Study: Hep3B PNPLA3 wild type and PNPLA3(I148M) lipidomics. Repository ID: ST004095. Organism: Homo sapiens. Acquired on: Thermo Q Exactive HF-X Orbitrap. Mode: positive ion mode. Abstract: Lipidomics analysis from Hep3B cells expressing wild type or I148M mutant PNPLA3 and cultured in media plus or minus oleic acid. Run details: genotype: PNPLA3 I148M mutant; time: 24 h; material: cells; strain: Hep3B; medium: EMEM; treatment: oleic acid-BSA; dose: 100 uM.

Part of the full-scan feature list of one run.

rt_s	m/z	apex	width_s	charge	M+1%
716	753.2386	7.9e5	7	-	-
716	853.5761	5.8e5	7	-	-
717	818.6052	2.3e6	29	1	66
717	341.3048	2.2e6	9	-	-
717	777.5630	1.0e6	5	-	-
717	1544.1542	8.7e5	19	-	-
717	837.5469	8.5e5	9	-	-
717	1551.1197	8.4e5	8	1	137
717	820.6093	4.3e6	10	1	54
717	1556.1623	1.5e6	10	1	78
717	1489.1037	8.0e5	8	-	-
717	1595.1815	7.6e5	6	-	-
717	868.5895	6.5e5	4	-	-
718	339.2891	4.8e6	10	1	22
718	367.3205	2.9e6	9	1	36
718	803.5796	1.8e6	7	1	53
718	563.5031	1.7e6	9	-	-
718	684.2024	1.3e6	20	1	70
718	1525.1909	1.2e6	10	-	-
718	591.5339	1.1e6	8	-	-
718	1512.0976	1.1e6	7	1	98
718	617.5497	5.7e5	6	-	-
719	1519.1473	2.1e6	10	1	75
719	807.6363	1.8e6	14	-	-
719	1576.1303	1.5e6	10	1	72
719	1550.1170	1.2e6	11	-	-
719	702.5358	1.2e6	36	1	55
719	602.5223	1.1e6	11	-	-
719	932.6210	9.8e5	9	-	-
719	342.3086	7.5e5	6	-	-
719	803.8960	6.5e5	16	-	-
720	625.5187	4.5e6	8	1	39
720	1539.1176	1.3e6	12	-	-
720	1532.0692	9.9e5	5	-	-
720	1545.1641	7.6e5	10	-	-
720	1508.0677	7.6e5	4	1	76
720	774.5525	6.0e5	14	-	-
720	844.5830	5.8e5	7	-	-
721	911.5627	1.8e6	7	1	50
721	810.6890	1.2e6	14	-	-
